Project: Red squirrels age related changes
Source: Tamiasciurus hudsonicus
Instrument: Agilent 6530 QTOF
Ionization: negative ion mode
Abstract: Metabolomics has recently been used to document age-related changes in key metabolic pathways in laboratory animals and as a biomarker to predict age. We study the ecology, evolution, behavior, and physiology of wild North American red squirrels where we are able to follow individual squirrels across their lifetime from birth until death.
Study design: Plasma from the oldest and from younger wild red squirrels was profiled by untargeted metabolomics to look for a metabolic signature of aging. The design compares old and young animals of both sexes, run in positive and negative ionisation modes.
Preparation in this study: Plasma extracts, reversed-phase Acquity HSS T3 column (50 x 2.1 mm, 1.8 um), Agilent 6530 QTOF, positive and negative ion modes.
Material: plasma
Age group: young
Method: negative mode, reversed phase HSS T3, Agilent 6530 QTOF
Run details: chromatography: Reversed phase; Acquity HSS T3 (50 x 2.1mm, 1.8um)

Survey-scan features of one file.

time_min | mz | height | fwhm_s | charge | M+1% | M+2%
21.26 | 114.056 | 1.4e3 | 4 | - | - | -
21.26 | 136.892 | 1.4e3 | 8 | - | - | -
21.27 | 376.220 | 1.6e3 | 8 | - | - | -
21.28 | 584.356 | 3.3e3 | 4 | 1 | 30 | -
21.29 | 351.230 | 5.6e3 | 4 | 1 | 23 | 33
21.29 | 383.242 | 2.9e3 | 4 | - | - | -
21.30 | 307.189 | 5.9e3 | 4 | 1 | 19 | -
21.30 | 333.206 | 4.2e3 | 3 | 1 | 20 | -
21.30 | 229.180 | 2.9e3 | 5 | 1 | 17 | -
21.31 | 293.212 | 3.1e3 | 4 | 1 | 19 | -
21.31 | 387.312 | 2.1e3 | 3 | 1 | 34 | -
21.32 | 319.192 | 2.0e3 | 4 | - | - | -
21.32 | 364.224 | 1.3e3 | 5 | - | - | -
21.34 | 415.316 | 1.5e3 | 5 | - | - | -
21.35 | 289.123 | 1.5e3 | 11 | - | - | -
21.35 | 160.841 | 1.4e3 | 27 | - | - | -
21.35 | 707.401 | 4.4e3 | 4 | 1 | 52 | 27
21.36 | 221.946 | 1.5e3 | 32 | - | - | -
21.38 | 329.234 | 2.7e3 | 4 | 1 | 29 | -
21.38 | 687.372 | 2.4e3 | 4 | 1 | 47 | -
21.38 | 180.973 | 2.1e3 | 30 | - | - | -
21.38 | 242.944 | 1.9e3 | 36 | - | - | -
21.39 | 267.147 | 2.2e3 | 13 | - | - | -
21.39 | 333.136 | 1.7e3 | 17 | - | - | -
21.40 | 255.229 | 1.4e3 | 4 | - | - | -
21.40 | 536.300 | 3.3e3 | 5 | 1 | 34 | -
21.40 | 502.275 | 1.8e3 | 3 | 1 | 31 | 52
21.40 | 580.287 | 1.3e3 | 2 | - | - | -
21.40 | 197.155 | 1.3e3 | 4 | - | - | -
21.41 | 317.212 | 2.2e3 | 4 | 1 | 18 | -
21.42 | 266.151 | 5.0e3 | 19 | - | - | -
21.44 | 485.266 | 1.7e3 | 10 | 1 | 33 | -
21.45 | 269.211 | 5.4e3 | 4 | - | - | -
21.45 | 267.191 | 4.5e3 | 5 | - | - | -
21.45 | 661.354 | 1.6e3 | 4 | 1 | 53 | -
21.45 | 267.196 | 4.8e3 | 3 | 1 | 23 | -
21.45 | 288.620 | 4.0e3 | 41 | - | - | -
21.46 | 524.299 | 5.3e3 | 4 | 1 | 28 | -
21.46 | 667.402 | 1.8e3 | 4 | 1 | 35 | -
21.47 | 373.259 | 1.8e3 | 5 | 1 | 38 | -
21.48 | 164.926 | 1.7e3 | 29 | - | - | -
21.49 | 501.300 | 5.7e3 | 4 | 1 | 34 | -
21.50 | 102.954 | 2.2e3 | 37 | - | - | -
21.50 | 355.250 | 2.2e3 | 3 | - | - | -
21.52 | 637.362 | 4.1e3 | 6 | 1 | 41 | 14
21.52 | 491.209 | 1.3e3 | 4 | - | - | -
21.53 | 637.359 | 3.8e3 | 5 | 1 | 44 | 15
21.53 | 307.203 | 1.8e3 | 9 | - | - | -
21.54 | 469.363 | 3.4e3 | 4 | - | - | -
21.54 | 339.214 | 2.3e3 | 8 | - | - | -
21.54 | 537.378 | 1.9e3 | 4 | - | - | -
21.54 | 283.230 | 1.9e3 | 7 | - | - | -
21.54 | 387.240 | 1.5e3 | 5 | - | - | -
21.54 | 329.188 | 1.3e3 | 5 | - | - | -
21.55 | 775.389 | 3.1e3 | 6 | 1 | 44 | 15
21.55 | 276.161 | 3.1e3 | 4 | - | - | -
21.55 | 321.206 | 1.4e3 | 4 | - | - | -
21.55 | 383.188 | 1.9e3 | 3 | - | - | -
21.56 | 269.212 | 5.1e3 | 4 | 1 | 22 | -
21.56 | 410.192 | 1.5e3 | 8 | 2 | 52 | -
21.56 | 343.251 | 1.4e3 | 4 | - | - | -
21.57 | 281.248 | 2.6e3 | 4 | - | - | -
21.57 | 451.305 | 1.7e3 | 7 | - | - | -
21.57 | 538.339 | 1.5e3 | 3 | - | - | -
21.58 | 357.210 | 1.3e3 | 3 | - | - | -
21.59 | 363.215 | 8.7e3 | 3 | 1 | 20 | -
21.59 | 331.205 | 6.4e3 | 4 | 1 | 19 | -
21.59 | 477.322 | 3.7e3 | 4 | 1 | 39 | -
21.59 | 353.188 | 3.2e3 | 3 | 1 | 29 | 43
21.59 | 467.293 | 2.8e3 | 4 | - | - | -
21.59 | 395.160 | 2.0e3 | 4 | - | - | -
21.59 | 414.126 | 1.5e3 | 5 | - | - | -
21.59 | 420.096 | 1.5e3 | 5 | - | - | -
21.59 | 465.273 | 1.4e3 | 7 | 1 | 49 | -
21.60 | 431.204 | 2.1e3 | 3 | 1 | 23 | -
21.60 | 378.151 | 1.5e3 | 4 | - | - | -
21.60 | 293.212 | 9.4e3 | 5 | 1 | 22 | -
21.60 | 378.266 | 1.4e3 | 4 | - | - | -
21.61 | 405.261 | 1.6e3 | 13 | - | - | -
21.61 | 146.927 | 1.3e3 | 19 | - | - | -
21.63 | 129.937 | 2.2e3 | 24 | - | - | -
21.63 | 136.892 | 2.0e3 | 39 | - | - | -
21.63 | 289.122 | 1.3e3 | 23 | - | - | -
21.64 | 570.258 | 3.1e3 | 4 | - | - | -
21.64 | 452.279 | 2.1e3 | 4 | - | - | -
21.64 | 584.232 | 2.0e3 | 4 | 1 | 50 | -
21.65 | 580.288 | 8.1e3 | 4 | 1 | 32 | -
21.65 | 163.897 | 3.1e3 | 22 | - | - | -
21.65 | 648.273 | 2.2e3 | 4 | - | - | -
21.65 | 494.289 | 1.8e3 | 4 | - | - | -
21.65 | 205.840 | 1.3e3 | 14 | - | - | -
21.65 | 119.908 | 2.0e3 | 24 | - | - | -
21.65 | 762.529 | 1.5e3 | 4 | 1 | 54 | -
21.65 | 455.245 | 1.3e3 | 8 | 1 | 36 | -
21.66 | 484.303 | 3.8e3 | 4 | 1 | 31 | -
21.66 | 173.926 | 2.4e3 | 22 | - | - | -
21.66 | 248.961 | 2.2e3 | 42 | - | - | -
21.66 | 299.153 | 1.4e3 | 6 | - | - | -
21.67 | 299.222 | 4.7e3 | 4 | 1 | 18 | -
21.67 | 424.248 | 1.8e3 | 3 | - | - | -
